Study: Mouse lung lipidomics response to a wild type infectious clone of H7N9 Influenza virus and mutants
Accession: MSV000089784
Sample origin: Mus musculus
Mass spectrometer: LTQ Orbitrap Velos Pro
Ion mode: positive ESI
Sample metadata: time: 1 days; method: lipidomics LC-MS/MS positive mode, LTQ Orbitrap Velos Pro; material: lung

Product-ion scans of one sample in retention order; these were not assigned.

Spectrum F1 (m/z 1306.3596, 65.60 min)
341.041: 44
355.106: 78
371.128: 59
429.180: 71
555.197: 24
671.349: 34
899.715: 37
921.728: 25
1090.198: 42
1288.144: 100

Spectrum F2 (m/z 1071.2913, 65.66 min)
236.986: 100
238.004: 37
281.020: 10
311.122: 20
355.013: 22
356.087: 13
371.202: 14
429.090: 9
607.253: 10
1053.137: 9

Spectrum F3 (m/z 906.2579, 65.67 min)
149.045: 69
221.084: 78
225.043: 56
281.051: 42
299.062: 56
341.018: 59
355.070: 100
356.071: 61
359.029: 89
360.029: 48

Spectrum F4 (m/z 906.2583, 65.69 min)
149.045: 49
221.084: 63
225.043: 42
281.051: 39
285.010: 34
299.062: 48
341.018: 56
355.070: 100
359.029: 87
429.089: 31

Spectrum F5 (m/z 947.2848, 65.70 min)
691.611: 35
785.642: 33
791.758: 39
822.560: 31
837.136: 32
862.783: 38
902.384: 37
928.851: 100
929.841: 87
930.450: 42

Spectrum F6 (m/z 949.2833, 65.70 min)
558.507: 53
595.579: 66
621.553: 51
809.679: 59
813.727: 59
837.831: 52
864.839: 42
867.982: 100
891.771: 52
931.884: 63

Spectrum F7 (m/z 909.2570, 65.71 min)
149.045: 100
221.084: 69
225.043: 63
281.051: 36
285.009: 53
299.061: 40
341.018: 38
359.028: 55
360.029: 48
361.026: 40

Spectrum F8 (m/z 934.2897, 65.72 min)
355.071: 39
429.122: 100
578.757: 24
633.610: 38
870.849: 64
873.655: 23
889.209: 47
898.892: 31
915.889: 37
916.691: 39

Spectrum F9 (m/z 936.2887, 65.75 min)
306.050: 28
357.129: 33
411.135: 23
429.062: 31
431.086: 23
579.166: 22
683.394: 28
875.811: 22
917.953: 44
918.706: 100

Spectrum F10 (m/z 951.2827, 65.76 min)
312.356: 69
560.789: 47
573.530: 73
668.012: 55
863.771: 68
891.743: 64
894.006: 90
905.895: 46
933.177: 100
933.983: 55

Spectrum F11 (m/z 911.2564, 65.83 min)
149.045: 92
221.084: 89
223.081: 54
343.017: 55
356.070: 68
357.067: 100
358.068: 62
360.029: 54
361.025: 100
362.025: 49

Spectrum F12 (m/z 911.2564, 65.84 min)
343.043: 26
356.114: 31
357.093: 51
358.098: 36
429.139: 33
430.140: 53
431.138: 100
432.123: 90
433.128: 50
911.265: 29

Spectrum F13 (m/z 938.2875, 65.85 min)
306.101: 48
307.978: 17
429.126: 17
670.755: 17
777.450: 16
864.963: 19
908.749: 20
918.371: 18
919.801: 25
920.715: 100

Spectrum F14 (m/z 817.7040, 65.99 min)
184.007: 100
185.010: 18
186.007: 6
798.830: 8
799.791: 17

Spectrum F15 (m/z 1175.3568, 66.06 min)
163.061: 6
223.063: 8
237.079: 100
238.080: 31
239.076: 20
311.097: 5

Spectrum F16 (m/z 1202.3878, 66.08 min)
721.611: 10
837.746: 12
838.747: 11
920.345: 15
1062.529: 14
1072.734: 10
1100.212: 10
1125.452: 20
1126.396: 100
1185.110: 15

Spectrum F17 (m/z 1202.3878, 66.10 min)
803.979: 6
837.699: 8
1056.830: 5
1124.351: 12
1125.370: 100
1141.871: 8
1142.826: 5
1143.927: 5
1166.334: 6
1183.883: 18

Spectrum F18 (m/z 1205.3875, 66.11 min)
572.016: 41
607.401: 44
708.312: 39
823.777: 40
836.670: 37
918.567: 38
1128.410: 52
1129.577: 48
1144.168: 100
1160.952: 39

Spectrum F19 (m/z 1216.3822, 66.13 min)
445.408: 71
549.823: 66
755.555: 100
845.792: 91
873.700: 89
903.580: 67
1129.103: 76
1136.099: 86
1144.706: 68
1182.910: 75

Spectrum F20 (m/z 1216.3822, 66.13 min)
548.617: 17
846.872: 28
848.693: 37
877.887: 32
882.105: 27
1011.335: 42
1157.061: 32
1159.119: 38
1198.295: 82
1199.575: 100

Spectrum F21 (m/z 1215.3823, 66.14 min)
477.456: 45
836.485: 35
868.077: 49
983.954: 44
1116.283: 37
1117.127: 37
1154.971: 100
1157.413: 48
1178.942: 41
1198.011: 49

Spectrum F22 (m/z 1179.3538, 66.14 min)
163.061: 5
223.063: 8
237.079: 100
238.080: 41
239.076: 48
240.077: 9
311.097: 6

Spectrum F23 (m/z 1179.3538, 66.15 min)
1129.541: 15
1130.330: 100

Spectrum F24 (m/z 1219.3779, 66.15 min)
429.316: 53
710.795: 38
739.753: 36
763.902: 35
975.809: 37
988.984: 45
1064.213: 58
1129.079: 55
1156.012: 100
1202.263: 49

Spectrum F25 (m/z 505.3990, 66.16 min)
281.029: 45
282.036: 26
283.056: 67
343.105: 14
417.241: 22
445.424: 19
447.466: 10
460.412: 63
487.462: 100
488.336: 24

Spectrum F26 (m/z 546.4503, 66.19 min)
447.372: 100
465.449: 7
483.381: 11
486.423: 5
500.893: 9
501.508: 8
527.567: 8
528.498: 29
529.402: 48

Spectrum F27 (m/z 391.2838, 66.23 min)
71.076: 14
113.086: 37
148.965: 100
166.991: 23
261.019: 24
279.107: 100
373.354: 11

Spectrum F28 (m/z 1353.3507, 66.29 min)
325.089: 57
341.013: 59
355.075: 100
356.139: 54
371.236: 58
429.156: 99
430.158: 36
444.995: 93
446.180: 91
520.178: 37

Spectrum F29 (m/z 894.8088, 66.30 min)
184.073: 100
317.209: 11
549.485: 6
551.500: 5
575.503: 12
577.517: 8
611.465: 6
637.478: 7
638.478: 4

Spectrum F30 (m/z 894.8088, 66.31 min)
549.534: 43
551.539: 50
575.546: 100
577.577: 94
593.544: 8
809.712: 6
831.870: 38
836.804: 5
876.816: 11

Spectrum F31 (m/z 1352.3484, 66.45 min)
281.185: 26
324.940: 18
326.967: 14
341.086: 62
355.041: 100
371.161: 60
429.139: 63
445.244: 76
503.238: 22
1334.377: 16

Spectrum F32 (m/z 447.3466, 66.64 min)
85.110: 18
99.132: 13
141.046: 73
148.986: 5
289.048: 100
307.140: 33
431.054: 9

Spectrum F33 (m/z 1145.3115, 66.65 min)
223.064: 7
237.079: 100
238.080: 22
239.076: 12
311.097: 4

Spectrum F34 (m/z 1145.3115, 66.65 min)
236.996: 100
238.004: 36
239.037: 19
311.068: 40
355.066: 34
356.082: 23
371.022: 29
429.074: 33
431.135: 16
503.094: 19

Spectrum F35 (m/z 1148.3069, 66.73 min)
223.063: 5
237.079: 100
238.080: 36
239.076: 31
240.078: 5

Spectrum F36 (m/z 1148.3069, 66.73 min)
237.115: 100
238.071: 37
239.023: 54
311.078: 23
355.137: 35
373.187: 23
429.134: 21
431.149: 30
1130.153: 37
1131.203: 24

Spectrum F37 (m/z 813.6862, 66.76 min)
183.961: 100
628.566: 13
753.609: 6
754.615: 5
795.755: 23

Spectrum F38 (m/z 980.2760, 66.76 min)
149.045: 81
221.084: 88
225.043: 60
239.095: 39
281.051: 81
299.062: 100
341.018: 62
355.070: 92
359.028: 96
415.037: 44

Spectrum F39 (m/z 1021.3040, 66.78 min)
659.611: 27
660.666: 19
934.048: 19
944.693: 40
945.756: 21
946.894: 22
957.927: 23
960.204: 21
1003.052: 100
1003.986: 57

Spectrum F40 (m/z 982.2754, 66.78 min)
149.045: 100
221.084: 100
225.043: 76
239.094: 47
281.051: 72
299.062: 94
341.018: 56
355.070: 76
359.028: 81
360.029: 33

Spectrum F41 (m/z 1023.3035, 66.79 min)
581.862: 28
589.331: 29
741.636: 28
837.588: 60
923.821: 33
934.979: 33
935.922: 28
1005.093: 100
1006.045: 81
1006.786: 36

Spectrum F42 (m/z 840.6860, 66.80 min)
197.027: 20
655.652: 17
779.741: 13
780.704: 100
781.697: 31
793.665: 4
795.701: 23
823.769: 6

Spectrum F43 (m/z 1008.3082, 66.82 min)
281.050: 35
298.770: 23
429.155: 33
504.013: 27
838.789: 25
948.299: 27
963.235: 53
972.055: 30
989.839: 100
990.925: 34

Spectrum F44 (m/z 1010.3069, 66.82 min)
341.422: 41
429.150: 80
431.220: 38
489.237: 32
558.340: 45
578.608: 27
864.881: 49
865.857: 38
899.135: 41
993.021: 100

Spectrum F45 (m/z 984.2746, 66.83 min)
149.045: 100
221.084: 83
225.043: 68
281.051: 68
299.061: 83
300.063: 45
301.060: 54
357.068: 49
359.028: 56
361.026: 50

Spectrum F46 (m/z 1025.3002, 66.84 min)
665.850: 46
761.643: 46
786.563: 49
809.990: 42
837.798: 91
878.404: 52
990.107: 53
1007.269: 54
1008.148: 100
1009.057: 60

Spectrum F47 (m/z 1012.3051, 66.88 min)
507.178: 24
605.773: 31
808.732: 53
838.549: 36
850.908: 32
882.240: 27
951.796: 29
980.574: 23
994.169: 100
995.028: 44

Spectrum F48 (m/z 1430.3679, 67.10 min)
581.538: 30
851.564: 33
852.512: 100
853.659: 60
980.961: 54
1027.147: 34
1291.561: 33
1298.150: 41
1376.353: 52
1386.011: 23

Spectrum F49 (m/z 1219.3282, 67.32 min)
281.075: 68
311.081: 49
312.070: 29
355.163: 58
357.119: 31
430.143: 57
445.164: 30
831.220: 29
1186.900: 26
1202.361: 100

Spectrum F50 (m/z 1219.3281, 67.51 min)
311.226: 79
355.094: 100
429.154: 54
430.121: 58
503.187: 42
503.995: 32
533.330: 34
681.240: 44
1187.324: 70
1201.193: 43

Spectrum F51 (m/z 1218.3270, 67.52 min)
280.936: 80
311.104: 54
355.091: 69
371.118: 46
429.107: 100
459.173: 76
503.071: 65
607.258: 59
829.298: 48
1200.033: 46

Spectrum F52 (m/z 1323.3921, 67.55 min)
173.043: 7
215.100: 7
223.063: 11
237.079: 100
238.080: 12
350.012: 7
371.335: 7
825.370: 7
954.495: 7
1297.366: 43

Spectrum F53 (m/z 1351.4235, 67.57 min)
830.356: 14
1053.358: 18
1096.445: 24
1272.387: 15
1274.802: 61
1275.448: 100
1292.321: 35
1294.394: 13
1310.800: 15
1334.613: 29

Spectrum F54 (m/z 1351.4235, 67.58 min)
810.616: 11
1048.619: 13
1126.442: 12
1204.873: 13
1227.207: 12
1273.439: 22
1274.379: 100
1280.323: 12
1291.152: 23
1317.042: 14

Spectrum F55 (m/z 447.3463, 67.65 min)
85.105: 17
99.093: 15
141.058: 67
148.975: 4
289.075: 100
307.168: 31
431.098: 5

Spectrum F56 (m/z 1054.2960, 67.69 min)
149.045: 58
221.084: 73
225.043: 46
239.094: 33
281.051: 58
285.009: 35
299.062: 68
341.018: 40
355.070: 100
359.028: 53

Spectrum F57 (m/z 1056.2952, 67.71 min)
149.045: 100
221.084: 96
225.043: 60
239.095: 50
281.051: 60
285.009: 42
299.061: 81
355.070: 96
356.070: 46
359.028: 52

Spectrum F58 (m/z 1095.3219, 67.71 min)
513.403: 36
796.812: 34
851.946: 30
1010.886: 31
1019.973: 38
1035.056: 31
1036.113: 32
1038.874: 35
1078.174: 100
1079.234: 73

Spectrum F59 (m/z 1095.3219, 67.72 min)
628.152: 18
745.478: 20
821.976: 19
917.688: 27
1017.217: 36
1020.812: 31
1034.993: 25
1050.104: 26
1077.020: 100
1078.155: 94

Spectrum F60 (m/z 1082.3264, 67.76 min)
355.081: 100
837.686: 30
839.063: 26
901.849: 30
995.139: 46
1007.920: 23
1020.062: 32
1023.320: 37
1037.927: 30
1066.162: 82

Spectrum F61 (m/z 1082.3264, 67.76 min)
281.113: 70
355.140: 80
429.182: 100
506.394: 39
629.711: 37
837.851: 33
997.758: 35
1023.884: 67
1063.951: 77
1065.184: 44

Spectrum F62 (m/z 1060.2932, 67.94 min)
149.045: 100
221.084: 76
223.081: 59
225.042: 61
281.051: 46
299.062: 56
301.059: 56
357.067: 98
358.067: 56
361.025: 53

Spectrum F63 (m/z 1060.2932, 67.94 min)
281.021: 34
283.043: 41
355.060: 55
356.060: 46
357.068: 100
358.038: 52
359.046: 43
431.063: 43
432.101: 32
505.120: 32

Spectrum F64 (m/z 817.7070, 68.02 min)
184.032: 100
185.019: 16
185.987: 5
495.475: 5
496.537: 7
798.760: 9
799.765: 19
800.732: 11

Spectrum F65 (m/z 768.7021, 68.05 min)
494.506: 87
495.491: 100
496.505: 51
497.499: 48
522.522: 78
523.515: 94
550.563: 46
551.564: 62
578.603: 43
579.601: 78

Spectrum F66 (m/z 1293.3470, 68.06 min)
223.060: 9
237.079: 100
238.079: 21
239.076: 11
336.697: 8
530.638: 9
576.385: 8
1031.940: 8
1158.441: 8
1263.655: 10

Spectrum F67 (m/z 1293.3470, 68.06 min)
311.135: 63
341.126: 66
355.141: 100
371.172: 50
385.147: 38
431.106: 38
504.198: 42
609.209: 41
683.238: 43
979.310: 58

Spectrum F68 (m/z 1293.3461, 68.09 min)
200.021: 6
237.079: 100
238.079: 20
498.530: 6
531.733: 6
650.680: 6
812.706: 6
971.472: 6
1127.945: 6
1236.154: 8

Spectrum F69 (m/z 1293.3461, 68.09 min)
281.010: 36
311.092: 100
340.972: 39
355.122: 61
356.030: 40
371.204: 34
429.148: 47
430.119: 49
607.248: 36
1260.390: 34

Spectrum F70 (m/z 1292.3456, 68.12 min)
311.030: 61
355.000: 100
429.042: 67
445.147: 43
503.089: 68
681.278: 44
829.335: 45
903.229: 44
1232.119: 41
1259.398: 41

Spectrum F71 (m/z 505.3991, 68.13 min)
221.107: 15
281.082: 43
282.101: 32
283.006: 65
417.067: 43
445.472: 17
447.217: 25
460.375: 63
487.374: 100
488.425: 25

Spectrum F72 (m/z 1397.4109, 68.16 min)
546.955: 5
643.617: 10
756.312: 10
891.785: 13
1047.658: 4
1337.382: 8
1346.594: 20
1347.452: 14
1348.530: 100
1353.705: 12

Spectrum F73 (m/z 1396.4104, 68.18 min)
561.698: 10
829.210: 10
903.360: 13
930.589: 11
1148.294: 11
1194.538: 15
1336.306: 37
1346.920: 65
1347.587: 100
1378.783: 15

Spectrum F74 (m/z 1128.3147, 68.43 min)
149.045: 90
221.084: 100
225.043: 76
281.051: 66
285.010: 50
299.062: 85
341.018: 59
355.070: 100
356.071: 46
359.029: 84

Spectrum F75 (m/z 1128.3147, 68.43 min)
149.045: 62
221.084: 84
225.043: 61
239.095: 40
281.051: 56
285.009: 43
299.062: 69
341.018: 52
355.070: 100
359.028: 73

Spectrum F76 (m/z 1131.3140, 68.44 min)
149.045: 100
221.084: 99
225.043: 78
239.095: 53
281.052: 50
299.062: 70
341.018: 46
355.070: 79
359.029: 68
360.029: 49

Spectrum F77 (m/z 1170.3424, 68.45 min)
923.076: 20
925.066: 22
986.082: 22
1075.231: 21
1085.940: 31
1107.151: 26
1108.381: 27
1118.271: 20
1152.276: 59
1153.138: 100

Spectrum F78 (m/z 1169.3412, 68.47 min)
421.360: 29
620.717: 37
896.971: 42
1033.988: 39
1110.203: 41
1123.232: 43
1126.419: 71
1135.092: 100
1151.385: 82
1152.146: 65

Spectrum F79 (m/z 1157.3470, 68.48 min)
342.072: 46
428.948: 61
430.354: 100
431.134: 44
942.567: 66
1073.307: 49
1095.140: 67
1113.350: 95
1140.008: 100
1140.933: 60

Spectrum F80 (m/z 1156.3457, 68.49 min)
281.091: 22
341.004: 23
355.103: 100
429.167: 34
770.801: 23
838.921: 36
1090.991: 23
1111.282: 30
1121.218: 25
1138.321: 29

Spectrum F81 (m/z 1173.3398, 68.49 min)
397.211: 31
519.260: 49
617.818: 57
836.758: 55
838.832: 100
901.192: 33
913.374: 30
1063.122: 48
1112.855: 30
1155.151: 68

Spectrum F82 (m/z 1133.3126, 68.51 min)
149.045: 100
221.084: 98
225.043: 69
281.051: 50
299.062: 52
301.059: 52
355.070: 58
356.070: 53
357.068: 75
361.026: 55

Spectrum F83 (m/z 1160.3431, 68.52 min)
283.007: 43
343.017: 36
355.132: 40
749.925: 45
856.173: 32
939.611: 62
997.402: 41
1099.940: 36
1141.928: 100
1142.969: 72

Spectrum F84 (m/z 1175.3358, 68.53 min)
357.189: 52
429.391: 78
837.888: 100
912.962: 61
993.900: 77
1003.734: 77
1007.941: 62
1031.011: 53
1157.495: 57
1158.154: 54

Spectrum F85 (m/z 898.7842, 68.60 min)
95.085: 82
109.101: 68
184.073: 88
319.223: 100
573.485: 71
595.470: 76
597.488: 85
619.469: 65
641.508: 73
643.468: 65

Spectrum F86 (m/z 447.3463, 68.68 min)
85.099: 14
141.089: 61
289.086: 100
307.149: 27
431.098: 6

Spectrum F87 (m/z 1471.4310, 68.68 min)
384.953: 13
683.267: 18
873.594: 20
1200.262: 8
1342.309: 16
1413.224: 10
1422.606: 9
1423.425: 100
1436.572: 19
1454.730: 8

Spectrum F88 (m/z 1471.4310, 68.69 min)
830.401: 9
873.572: 15
874.555: 10
977.487: 10
1124.794: 7
1199.410: 8
1200.538: 10
1420.666: 5
1421.906: 54
1422.611: 100

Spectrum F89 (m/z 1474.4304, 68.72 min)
818.780: 6
875.680: 5
897.905: 7
905.308: 5
1202.663: 4
1203.536: 5
1251.850: 5
1414.006: 6
1425.459: 100
1426.309: 15

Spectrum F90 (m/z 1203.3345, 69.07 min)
149.045: 83
221.084: 100
225.043: 82
239.094: 43
281.051: 65
285.009: 44
299.062: 89
341.018: 48
355.070: 79
359.029: 72

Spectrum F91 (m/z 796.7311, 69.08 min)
496.482: 25
497.458: 25
522.507: 79
523.505: 99
524.492: 50
525.513: 50
550.544: 77
551.531: 100
579.563: 26
779.734: 26

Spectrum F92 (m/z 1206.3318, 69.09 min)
281.104: 46
355.135: 68
356.131: 62
357.129: 59
429.076: 64
430.064: 56
431.065: 100
432.157: 37
504.086: 41
505.151: 45

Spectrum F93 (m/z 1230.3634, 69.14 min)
341.058: 85
429.157: 31
626.589: 51
824.752: 75
991.829: 45
1104.808: 34
1174.383: 52
1192.230: 69
1195.272: 28
1212.587: 100

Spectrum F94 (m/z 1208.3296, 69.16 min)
283.085: 79
356.103: 67
357.137: 64
358.103: 57
429.188: 73
430.167: 59
431.147: 100
432.104: 87
433.082: 65
505.189: 55

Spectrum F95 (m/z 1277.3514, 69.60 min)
280.975: 52
340.994: 55
355.002: 100
356.130: 46
357.064: 34
429.116: 96
430.147: 44
431.069: 41
503.095: 58
504.097: 36

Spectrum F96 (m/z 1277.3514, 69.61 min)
281.067: 54
282.052: 13
324.968: 15
341.095: 42
355.089: 100
356.089: 44
429.113: 97
430.108: 43
503.144: 53
504.235: 28

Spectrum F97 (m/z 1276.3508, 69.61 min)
267.014: 11
281.019: 37
324.999: 10
340.988: 37
355.061: 100
415.029: 8
429.081: 96
503.087: 58
576.966: 8
1243.067: 9

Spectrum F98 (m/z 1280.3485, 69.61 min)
281.129: 47
283.076: 32
341.068: 32
355.064: 100
356.086: 66
357.078: 69
429.117: 62
430.115: 61
431.156: 74
505.163: 52

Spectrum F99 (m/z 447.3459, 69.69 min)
85.072: 15
99.066: 14
141.057: 70
148.964: 6
289.078: 100
307.123: 28

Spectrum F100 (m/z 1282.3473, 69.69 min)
283.054: 47
355.110: 63
356.133: 64
357.070: 67
430.131: 63
431.138: 100
432.136: 52
433.101: 47
505.220: 56
506.203: 42
